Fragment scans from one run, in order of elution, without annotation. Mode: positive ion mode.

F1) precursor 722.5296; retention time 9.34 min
117.092 : 65;
233.176 : 79;
389.250 : 70;
409.268 : 76;
438.290 : 80;
438.789 : 58;
447.294 : 100;
467.312 : 90;
496.830 : 60;
505.336 : 71;
525.350 : 77;
563.378 : 75;
621.416 : 70;
679.460 : 73

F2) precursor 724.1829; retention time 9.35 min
99.081 : 43;
117.090 : 64;
157.122 : 44;
380.247 : 65;
389.255 : 82;
409.267 : 58;
438.286 : 93;
447.294 : 100;
467.304 : 74;
467.812 : 53;
496.334 : 64;
505.332 : 57;
621.417 : 66;
679.460 : 93

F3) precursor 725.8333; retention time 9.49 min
117.091 : 7;
389.250 : 8;
409.266 : 8;
438.289 : 9;
438.790 : 6;
467.310 : 6;
496.330 : 6;
505.334 : 8;
525.354 : 8;
554.371 : 6;
563.378 : 7;
621.419 : 6;
679.457 : 7;
725.833 : 100

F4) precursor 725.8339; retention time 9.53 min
117.091 : 5;
175.133 : 5;
380.248 : 6;
389.251 : 7;
409.268 : 7;
438.290 : 7;
447.291 : 8;
467.307 : 8;
496.332 : 6;
505.333 : 7;
563.376 : 6;
621.418 : 5;
679.458 : 5;
725.834 : 100

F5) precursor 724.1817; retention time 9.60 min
117.091 : 69;
175.132 : 44;
380.246 : 46;
389.252 : 83;
409.268 : 54;
438.289 : 100;
447.289 : 75;
467.311 : 91;
496.329 : 61;
505.334 : 46;
525.350 : 50;
563.377 : 60;
621.421 : 63;
679.463 : 71

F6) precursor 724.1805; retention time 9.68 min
117.091 : 66;
175.132 : 48;
380.246 : 57;
389.252 : 78;
409.267 : 78;
438.289 : 100;
447.293 : 90;
467.310 : 75;
496.332 : 86;
505.335 : 55;
525.350 : 63;
563.374 : 86;
621.421 : 59;
679.457 : 88

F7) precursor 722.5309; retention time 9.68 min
117.092 : 61;
175.133 : 55;
380.246 : 64;
389.250 : 58;
409.264 : 83;
438.289 : 84;
447.294 : 100;
467.311 : 65;
467.811 : 74;
496.330 : 62;
505.335 : 64;
563.376 : 59;
621.420 : 71;
679.462 : 73

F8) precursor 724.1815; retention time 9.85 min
117.091 : 80;
175.133 : 55;
186.124 : 55;
233.175 : 71;
380.249 : 63;
389.249 : 76;
409.266 : 91;
438.285 : 100;
447.292 : 83;
467.310 : 95;
496.327 : 69;
525.350 : 57;
621.418 : 77;
679.462 : 90

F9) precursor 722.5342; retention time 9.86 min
117.091 : 65;
157.106 : 47;
175.131 : 67;
186.125 : 50;
389.247 : 49;
409.268 : 100;
438.292 : 87;
447.291 : 75;
467.306 : 65;
496.333 : 57;
505.334 : 66;
525.347 : 48;
563.374 : 67;
679.463 : 67

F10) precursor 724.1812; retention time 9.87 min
117.091 : 97;
175.134 : 53;
351.229 : 51;
380.249 : 51;
409.270 : 73;
438.290 : 67;
447.295 : 70;
467.310 : 68;
467.812 : 66;
496.329 : 60;
505.330 : 59;
563.377 : 61;
621.419 : 69;
679.460 : 100

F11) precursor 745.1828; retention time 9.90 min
117.092 : 8;
184.074 : 32;
380.241 : 8;
409.273 : 18;
438.295 : 14;
438.785 : 13;
447.291 : 14;
467.314 : 14;
496.327 : 12;
505.340 : 9;
563.374 : 9;
679.459 : 10;
737.503 : 11;
745.181 : 100

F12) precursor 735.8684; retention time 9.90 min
115.076 : 19;
117.091 : 18;
175.132 : 10;
184.073 : 100;
233.176 : 12;
409.270 : 15;
437.290 : 12;
438.288 : 18;
445.279 : 10;
447.292 : 16;
467.318 : 11;
496.329 : 17;
505.332 : 11;
679.461 : 10

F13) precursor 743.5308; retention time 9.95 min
117.092 : 100;
184.073 : 66;
380.247 : 65;
389.244 : 58;
409.266 : 84;
447.294 : 87;
467.309 : 74;
496.333 : 66;
505.334 : 75;
554.369 : 96;
563.371 : 58;
621.413 : 60;
737.512 : 61;
738.513 : 57

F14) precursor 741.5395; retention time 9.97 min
117.091 : 84;
175.133 : 75;
186.126 : 61;
380.249 : 92;
409.264 : 67;
438.288 : 83;
447.296 : 100;
467.308 : 95;
496.333 : 77;
505.333 : 60;
525.352 : 63;
554.370 : 77;
679.459 : 71;
737.502 : 62

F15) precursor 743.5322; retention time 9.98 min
117.091 : 92;
184.073 : 73;
380.247 : 61;
389.254 : 56;
409.267 : 54;
438.290 : 71;
447.294 : 79;
467.308 : 80;
467.813 : 54;
496.332 : 62;
505.330 : 49;
621.417 : 81;
679.471 : 100;
737.510 : 58

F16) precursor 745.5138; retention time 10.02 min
117.091 : 13;
380.247 : 10;
389.252 : 12;
409.266 : 9;
438.290 : 11;
447.293 : 10;
467.310 : 13;
496.332 : 13;
496.832 : 11;
505.335 : 9;
525.356 : 9;
679.464 : 9;
737.500 : 12;
745.518 : 100

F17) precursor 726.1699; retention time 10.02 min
87.044 : 14;
108.087 : 25;
117.090 : 40;
157.105 : 13;
175.133 : 39;
186.124 : 13;
233.173 : 14;
389.248 : 13;
409.273 : 14;
438.289 : 13;
447.296 : 17;
467.316 : 18;
563.379 : 20;
726.170 : 100

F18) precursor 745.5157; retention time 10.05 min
117.091 : 8;
233.175 : 8;
389.254 : 9;
409.268 : 15;
438.288 : 17;
438.789 : 15;
447.294 : 9;
467.311 : 20;
496.331 : 17;
525.354 : 10;
525.854 : 7;
679.464 : 13;
737.505 : 10;
745.516 : 100

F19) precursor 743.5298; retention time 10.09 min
117.090 : 89;
175.133 : 77;
389.249 : 77;
409.268 : 100;
438.290 : 93;
447.292 : 98;
467.309 : 94;
496.331 : 84;
505.333 : 71;
525.351 : 85;
563.375 : 66;
621.420 : 70;
679.461 : 75;
737.500 : 82

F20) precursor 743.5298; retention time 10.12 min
117.091 : 67;
175.133 : 57;
380.248 : 58;
409.267 : 80;
438.288 : 96;
447.292 : 66;
467.310 : 100;
496.329 : 75;
505.332 : 68;
525.354 : 55;
563.378 : 59;
621.421 : 63;
679.461 : 72;
737.501 : 90

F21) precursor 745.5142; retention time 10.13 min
117.091 : 13;
175.133 : 11;
389.253 : 11;
409.268 : 16;
438.289 : 20;
438.789 : 10;
447.293 : 13;
467.311 : 17;
496.332 : 14;
505.337 : 14;
621.420 : 10;
679.461 : 12;
737.505 : 14;
745.516 : 100

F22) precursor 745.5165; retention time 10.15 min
117.091 : 9;
380.247 : 9;
389.250 : 10;
409.269 : 12;
438.289 : 10;
447.292 : 12;
467.310 : 16;
496.332 : 13;
496.831 : 8;
505.334 : 10;
525.349 : 11;
679.460 : 9;
737.502 : 11;
745.515 : 100

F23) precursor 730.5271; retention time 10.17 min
87.044 : 30;
99.080 : 32;
108.086 : 100;
115.076 : 50;
117.092 : 94;
137.107 : 61;
157.121 : 39;
166.130 : 27;
175.132 : 76;
186.125 : 28;
233.175 : 42;
505.331 : 34;
621.418 : 26;
679.458 : 32

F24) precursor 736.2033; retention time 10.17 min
117.091 : 99;
175.133 : 71;
380.245 : 51;
389.252 : 64;
409.268 : 83;
438.289 : 62;
447.294 : 100;
467.310 : 53;
467.813 : 65;
496.333 : 70;
505.337 : 55;
563.379 : 51;
621.419 : 54;
679.458 : 48

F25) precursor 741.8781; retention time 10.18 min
117.092 : 60;
175.133 : 62;
380.247 : 71;
389.252 : 73;
409.268 : 76;
438.289 : 100;
447.292 : 70;
467.309 : 85;
496.333 : 82;
525.349 : 54;
563.376 : 58;
583.398 : 57;
679.459 : 60;
737.502 : 67

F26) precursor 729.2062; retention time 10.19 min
87.045 : 32;
99.081 : 29;
108.087 : 100;
115.077 : 30;
117.091 : 88;
137.107 : 32;
157.122 : 32;
166.128 : 32;
175.133 : 77;
233.175 : 59;
447.291 : 22;
563.383 : 26;
725.835 : 43;
726.167 : 21

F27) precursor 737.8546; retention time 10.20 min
117.090 : 99;
175.133 : 87;
380.248 : 55;
389.251 : 72;
409.269 : 93;
438.289 : 90;
447.292 : 100;
467.308 : 94;
496.332 : 75;
505.335 : 81;
525.352 : 63;
554.373 : 62;
563.375 : 83;
621.415 : 64

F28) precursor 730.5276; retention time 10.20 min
87.044 : 27;
99.081 : 28;
108.087 : 84;
115.075 : 55;
117.092 : 100;
137.107 : 40;
157.121 : 49;
166.128 : 45;
175.133 : 71;
195.149 : 19;
233.173 : 36;
447.294 : 34;
505.333 : 27;
679.460 : 19

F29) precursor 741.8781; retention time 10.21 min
117.091 : 66;
175.133 : 66;
380.246 : 74;
389.250 : 76;
409.268 : 92;
438.288 : 98;
447.291 : 81;
467.309 : 100;
467.808 : 72;
496.329 : 86;
505.335 : 75;
525.350 : 74;
679.459 : 60;
737.502 : 69

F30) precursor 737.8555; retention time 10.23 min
117.091 : 100;
175.134 : 65;
380.247 : 61;
389.250 : 63;
409.268 : 64;
438.288 : 90;
447.292 : 91;
467.310 : 86;
496.331 : 73;
505.333 : 67;
525.353 : 52;
563.374 : 68;
621.417 : 63;
679.461 : 60

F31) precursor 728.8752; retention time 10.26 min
87.045 : 37;
108.087 : 89;
115.077 : 34;
117.091 : 100;
137.107 : 45;
157.123 : 28;
166.129 : 28;
175.133 : 85;
186.125 : 22;
233.175 : 42;
505.339 : 32;
563.382 : 22;
679.460 : 29;
725.835 : 26

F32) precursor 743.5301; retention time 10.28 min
117.091 : 82;
175.133 : 64;
389.250 : 70;
409.268 : 87;
438.287 : 100;
447.294 : 87;
467.309 : 92;
496.329 : 82;
505.334 : 73;
525.351 : 65;
563.376 : 65;
621.417 : 59;
679.462 : 78;
737.501 : 75

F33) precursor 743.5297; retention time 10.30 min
117.091 : 92;
175.132 : 64;
380.246 : 63;
409.269 : 92;
438.288 : 100;
447.293 : 89;
467.308 : 88;
496.330 : 94;
505.335 : 79;
525.349 : 62;
563.378 : 67;
621.420 : 73;
679.459 : 81;
737.504 : 99

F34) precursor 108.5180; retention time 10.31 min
57.936 : 58;
88.007 : 93;
97.011 : 84;
106.015 : 100

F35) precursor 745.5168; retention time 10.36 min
117.090 : 9;
380.247 : 9;
389.251 : 9;
409.265 : 12;
438.289 : 15;
447.293 : 10;
467.310 : 15;
496.331 : 15;
505.337 : 11;
525.351 : 11;
621.419 : 9;
679.461 : 10;
737.501 : 10;
745.516 : 100

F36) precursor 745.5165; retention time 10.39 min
117.092 : 10;
380.247 : 10;
409.267 : 15;
438.288 : 16;
447.293 : 13;
467.310 : 17;
496.330 : 12;
496.834 : 9;
525.351 : 11;
563.377 : 9;
621.420 : 9;
679.463 : 10;
737.503 : 12;
745.516 : 100

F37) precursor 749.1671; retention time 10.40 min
117.091 : 3;
232.113 : 2;
249.065 : 2;
737.501 : 2;
745.184 : 17;
745.517 : 100;
745.852 : 53;
746.185 : 27;
746.516 : 9;
746.852 : 4

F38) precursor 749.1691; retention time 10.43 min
87.045 : 3;
99.081 : 2;
117.092 : 3;
233.171 : 2;
447.291 : 3;
563.374 : 2;
737.504 : 3;
745.184 : 14;
745.517 : 100;
745.850 : 70;
746.184 : 33;
746.520 : 8;
746.852 : 4;
749.161 : 2

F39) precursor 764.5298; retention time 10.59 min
117.090 : 13;
175.131 : 11;
233.175 : 8;
389.250 : 7;
438.288 : 11;
438.789 : 8;
467.310 : 9;
496.332 : 10;
525.353 : 9;
554.374 : 8;
563.378 : 9;
612.414 : 9;
737.506 : 8;
764.525 : 100

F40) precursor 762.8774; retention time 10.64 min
117.091 : 99;
157.122 : 56;
175.132 : 81;
233.176 : 65;
380.244 : 65;
409.264 : 100;
438.289 : 63;
447.294 : 54;
467.314 : 87;
496.332 : 90;
496.831 : 51;
525.351 : 75;
679.460 : 57;
737.499 : 76

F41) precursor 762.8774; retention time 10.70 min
117.091 : 100;
175.133 : 94;
233.172 : 50;
380.244 : 62;
389.251 : 63;
409.267 : 64;
438.288 : 69;
447.292 : 58;
467.311 : 93;
496.333 : 92;
505.337 : 68;
525.351 : 72;
621.419 : 53;
679.462 : 60

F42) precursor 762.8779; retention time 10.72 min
117.092 : 83;
175.134 : 69;
186.124 : 83;
389.249 : 68;
409.268 : 100;
438.287 : 69;
438.790 : 68;
447.292 : 77;
467.308 : 89;
505.336 : 88;
525.350 : 81;
563.377 : 82;
679.461 : 80;
737.505 : 80

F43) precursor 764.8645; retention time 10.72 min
99.081 : 12;
117.092 : 11;
380.251 : 12;
389.250 : 15;
409.268 : 20;
438.289 : 21;
447.297 : 12;
467.310 : 22;
496.331 : 19;
525.351 : 13;
554.374 : 12;
679.459 : 13;
737.500 : 15;
764.862 : 100

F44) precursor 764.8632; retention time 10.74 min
117.091 : 11;
380.244 : 9;
409.267 : 12;
438.287 : 17;
447.291 : 15;
467.309 : 15;
496.328 : 9;
505.332 : 11;
525.348 : 10;
554.372 : 11;
554.872 : 9;
679.455 : 10;
737.505 : 11;
764.863 : 100

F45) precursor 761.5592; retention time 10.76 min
117.092 : 98;
389.252 : 60;
409.267 : 65;
438.289 : 95;
438.791 : 63;
447.295 : 95;
467.308 : 100;
467.809 : 62;
496.329 : 82;
505.333 : 67;
525.354 : 63;
563.378 : 73;
621.419 : 66;
737.500 : 77

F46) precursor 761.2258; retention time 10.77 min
117.092 : 62;
175.132 : 66;
380.248 : 64;
389.249 : 67;
409.268 : 80;
438.288 : 92;
447.292 : 57;
467.311 : 100;
496.330 : 72;
505.334 : 59;
525.353 : 79;
563.377 : 49;
621.418 : 58;
679.460 : 70

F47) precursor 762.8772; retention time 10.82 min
99.081 : 58;
117.091 : 88;
175.133 : 54;
389.250 : 47;
409.268 : 55;
438.290 : 93;
447.291 : 58;
467.312 : 81;
496.332 : 100;
505.335 : 66;
554.371 : 58;
563.378 : 52;
679.462 : 65;
737.505 : 58

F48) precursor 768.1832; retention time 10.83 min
232.116 : 3;
233.111 : 2;
764.195 : 9;
764.529 : 100;
764.648 : 3;
764.863 : 89;
765.199 : 58;
765.529 : 19;
765.868 : 8;
766.204 : 3

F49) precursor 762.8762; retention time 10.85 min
117.091 : 100;
175.133 : 63;
380.246 : 66;
389.252 : 67;
438.287 : 87;
447.293 : 92;
467.308 : 92;
496.331 : 85;
505.335 : 73;
525.354 : 68;
554.377 : 75;
621.420 : 71;
679.463 : 67;
737.501 : 85

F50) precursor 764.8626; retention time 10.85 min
117.091 : 14;
380.245 : 9;
409.267 : 16;
438.287 : 18;
438.789 : 10;
447.294 : 13;
467.310 : 17;
496.332 : 16;
525.352 : 13;
554.373 : 11;
621.416 : 11;
679.463 : 12;
737.504 : 11;
764.866 : 100

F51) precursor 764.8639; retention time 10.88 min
380.246 : 11;
389.250 : 10;
409.269 : 14;
438.290 : 20;
447.292 : 12;
467.308 : 20;
496.332 : 15;
496.830 : 9;
505.335 : 10;
525.352 : 13;
554.374 : 11;
679.460 : 9;
737.502 : 11;
764.864 : 100

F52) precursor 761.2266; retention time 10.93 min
117.092 : 87;
175.133 : 64;
380.246 : 59;
409.269 : 80;
438.289 : 84;
447.292 : 67;
467.310 : 100;
496.329 : 84;
505.335 : 62;
525.352 : 75;
563.380 : 61;
621.418 : 57;
679.459 : 70;
737.503 : 77

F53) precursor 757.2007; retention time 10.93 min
117.092 : 100;
175.132 : 73;
233.175 : 60;
389.250 : 59;
409.268 : 81;
438.290 : 88;
447.293 : 90;
467.310 : 72;
496.331 : 77;
505.335 : 82;
525.352 : 59;
563.380 : 60;
621.420 : 60;
679.460 : 57

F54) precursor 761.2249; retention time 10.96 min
117.091 : 62;
175.133 : 49;
389.249 : 49;
409.267 : 78;
438.288 : 100;
447.293 : 67;
467.310 : 96;
496.331 : 74;
496.834 : 51;
505.335 : 65;
525.354 : 61;
621.421 : 48;
679.462 : 63;
737.504 : 68

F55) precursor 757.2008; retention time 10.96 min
117.091 : 100;
175.133 : 88;
233.175 : 51;
380.247 : 59;
409.267 : 69;
438.290 : 78;
447.292 : 70;
467.310 : 74;
496.332 : 73;
505.334 : 70;
525.352 : 56;
563.378 : 52;
679.461 : 59;
737.505 : 51

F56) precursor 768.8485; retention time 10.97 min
99.081 : 5;
174.071 : 4;
175.133 : 5;
232.116 : 4;
249.064 : 6;
261.135 : 5;
621.421 : 5;
679.466 : 4;
737.499 : 7;
764.864 : 22;
765.198 : 100;
765.532 : 53;
765.866 : 21;
766.196 : 7

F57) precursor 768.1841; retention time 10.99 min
203.094 : 2;
737.506 : 2;
764.196 : 9;
764.431 : 2;
764.531 : 100;
764.863 : 90;
765.199 : 50;
765.533 : 21;
765.863 : 9;
766.191 : 2

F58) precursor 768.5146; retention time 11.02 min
99.080 : 2;
232.112 : 2;
679.466 : 2;
737.497 : 3;
764.528 : 18;
764.863 : 100;
765.079 : 2;
765.199 : 62;
765.534 : 28;
765.864 : 8;
766.205 : 3

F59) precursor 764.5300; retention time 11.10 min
117.091 : 6;
380.248 : 7;
389.252 : 7;
409.269 : 10;
438.289 : 12;
447.292 : 8;
467.311 : 10;
496.332 : 11;
505.335 : 7;
525.352 : 7;
554.372 : 8;
679.460 : 8;
737.504 : 8;
764.530 : 100

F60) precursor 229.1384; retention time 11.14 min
95.050 : 6;
105.036 : 10;
115.965 : 8;
116.971 : 20;
117.959 : 6;
117.978 : 7;
118.967 : 100;
119.975 : 52;
120.966 : 16;
128.963 : 8;
129.972 : 8;
148.089 : 7;
163.964 : 7;
189.111 : 6

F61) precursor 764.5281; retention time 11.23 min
117.091 : 6;
380.246 : 8;
389.250 : 6;
409.268 : 8;
438.291 : 10;
447.293 : 10;
467.309 : 11;
496.330 : 10;
505.335 : 6;
525.354 : 8;
554.374 : 8;
621.416 : 6;
737.505 : 7;
764.529 : 100

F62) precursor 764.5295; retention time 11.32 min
117.092 : 9;
351.225 : 6;
380.247 : 6;
389.256 : 5;
409.270 : 7;
438.287 : 8;
447.291 : 7;
467.310 : 11;
496.331 : 7;
525.349 : 9;
563.378 : 6;
679.462 : 6;
737.503 : 8;
764.526 : 100

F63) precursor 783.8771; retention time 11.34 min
117.091 : 10;
380.245 : 9;
409.270 : 8;
438.286 : 10;
447.291 : 8;
467.305 : 12;
496.328 : 13;
496.831 : 7;
525.347 : 13;
554.373 : 8;
583.394 : 9;
679.461 : 8;
737.505 : 11;
783.875 : 100

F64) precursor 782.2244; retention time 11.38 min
117.092 : 65;
233.174 : 50;
409.266 : 54;
438.288 : 100;
447.289 : 56;
467.308 : 96;
467.814 : 51;
496.333 : 81;
496.834 : 52;
525.351 : 85;
525.851 : 50;
554.375 : 48;
621.417 : 64;
679.460 : 55

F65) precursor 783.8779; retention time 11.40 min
117.092 : 7;
380.244 : 6;
389.252 : 7;
409.264 : 10;
438.290 : 9;
467.306 : 10;
496.329 : 11;
496.830 : 6;
505.336 : 6;
525.348 : 8;
554.374 : 8;
679.461 : 7;
737.508 : 7;
783.878 : 100

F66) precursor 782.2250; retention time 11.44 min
117.092 : 91;
175.133 : 66;
389.248 : 62;
409.267 : 78;
438.289 : 100;
438.792 : 58;
447.290 : 70;
467.309 : 98;
496.330 : 87;
525.352 : 75;
554.371 : 65;
563.374 : 66;
679.458 : 58;
737.509 : 62

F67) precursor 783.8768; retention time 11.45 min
117.091 : 8;
380.247 : 8;
409.268 : 8;
438.292 : 8;
447.295 : 8;
467.310 : 7;
496.331 : 10;
496.832 : 6;
505.337 : 6;
525.355 : 9;
554.372 : 11;
563.376 : 6;
737.504 : 8;
783.878 : 100

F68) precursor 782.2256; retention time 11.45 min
117.092 : 66;
233.174 : 50;
409.267 : 66;
438.288 : 63;
447.291 : 65;
467.309 : 100;
467.815 : 57;
496.332 : 87;
496.830 : 63;
525.355 : 61;
525.851 : 56;
583.395 : 56;
621.416 : 52;
679.460 : 53

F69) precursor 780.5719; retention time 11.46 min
117.092 : 51;
175.133 : 59;
380.247 : 55;
389.250 : 60;
409.266 : 63;
438.290 : 80;
447.290 : 65;
467.312 : 100;
467.810 : 62;
496.330 : 83;
554.373 : 63;
554.876 : 50;
583.394 : 52;
737.502 : 55

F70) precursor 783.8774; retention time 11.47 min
117.092 : 6;
380.247 : 7;
409.268 : 12;
438.288 : 9;
447.293 : 7;
467.309 : 11;
467.812 : 6;
496.332 : 9;
525.352 : 7;
554.373 : 7;
621.419 : 6;
679.462 : 7;
737.504 : 6;
783.878 : 100

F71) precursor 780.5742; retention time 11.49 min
117.090 : 49;
186.124 : 57;
380.246 : 45;
389.254 : 65;
409.266 : 83;
438.293 : 75;
438.790 : 44;
447.293 : 70;
467.308 : 100;
496.331 : 71;
496.835 : 49;
525.355 : 73;
554.372 : 60;
737.506 : 58

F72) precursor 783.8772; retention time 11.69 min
117.092 : 5;
380.248 : 5;
409.267 : 6;
438.289 : 8;
447.294 : 5;
467.311 : 7;
467.810 : 5;
496.333 : 8;
496.833 : 4;
525.352 : 6;
554.371 : 4;
679.463 : 6;
737.505 : 4;
783.877 : 100

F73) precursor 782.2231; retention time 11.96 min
117.091 : 100;
157.103 : 54;
186.125 : 57;
380.246 : 74;
409.266 : 95;
438.284 : 81;
467.313 : 88;
467.808 : 73;
496.330 : 96;
496.834 : 76;
505.331 : 66;
525.351 : 95;
554.370 : 60;
737.512 : 65

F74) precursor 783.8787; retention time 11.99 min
186.126 : 4;
380.245 : 6;
409.270 : 5;
409.771 : 3;
438.289 : 5;
447.289 : 4;
467.307 : 7;
496.335 : 6;
525.352 : 5;
583.401 : 4;
612.414 : 4;
679.458 : 4;
737.506 : 4;
783.877 : 100

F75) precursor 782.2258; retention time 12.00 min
117.091 : 80;
175.132 : 89;
186.124 : 69;
351.224 : 76;
380.246 : 84;
409.268 : 79;
438.290 : 90;
447.288 : 73;
467.311 : 74;
496.330 : 100;
525.353 : 65;
621.419 : 91;
679.462 : 91;
737.502 : 73

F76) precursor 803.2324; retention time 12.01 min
117.093 : 7;
157.101 : 5;
409.270 : 6;
438.283 : 6;
438.789 : 5;
447.292 : 6;
467.311 : 5;
496.330 : 7;
525.354 : 10;
525.855 : 6;
641.941 : 5;
783.883 : 8;
784.560 : 5;
803.224 : 100

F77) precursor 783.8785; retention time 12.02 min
175.134 : 5;
186.127 : 4;
389.253 : 4;
409.269 : 7;
438.289 : 9;
447.296 : 5;
467.306 : 8;
467.817 : 5;
496.330 : 5;
525.348 : 7;
554.879 : 5;
621.421 : 5;
737.499 : 4;
783.877 : 100

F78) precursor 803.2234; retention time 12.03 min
380.249 : 7;
409.265 : 9;
447.288 : 6;
467.309 : 13;
467.809 : 6;
496.335 : 11;
525.346 : 7;
554.373 : 8;
583.393 : 7;
641.429 : 6;
679.464 : 6;
783.540 : 6;
795.544 : 7;
803.225 : 100

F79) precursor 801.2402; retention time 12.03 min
99.081 : 58;
175.131 : 70;
186.126 : 57;
380.246 : 71;
409.270 : 67;
438.291 : 100;
447.291 : 44;
467.308 : 82;
496.329 : 75;
505.331 : 43;
554.364 : 61;
554.873 : 44;
737.493 : 48;
795.547 : 63

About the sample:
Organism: Homo sapiens
Mass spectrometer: maXis
Study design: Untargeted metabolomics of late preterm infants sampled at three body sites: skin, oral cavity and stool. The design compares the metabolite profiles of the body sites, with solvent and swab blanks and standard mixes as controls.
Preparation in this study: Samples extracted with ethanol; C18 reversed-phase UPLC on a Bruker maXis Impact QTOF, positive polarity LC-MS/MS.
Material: oral cavity swab
Clinical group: healthy late preterm infant
Method: C18 RP-UPLC maXis Impact positive mode
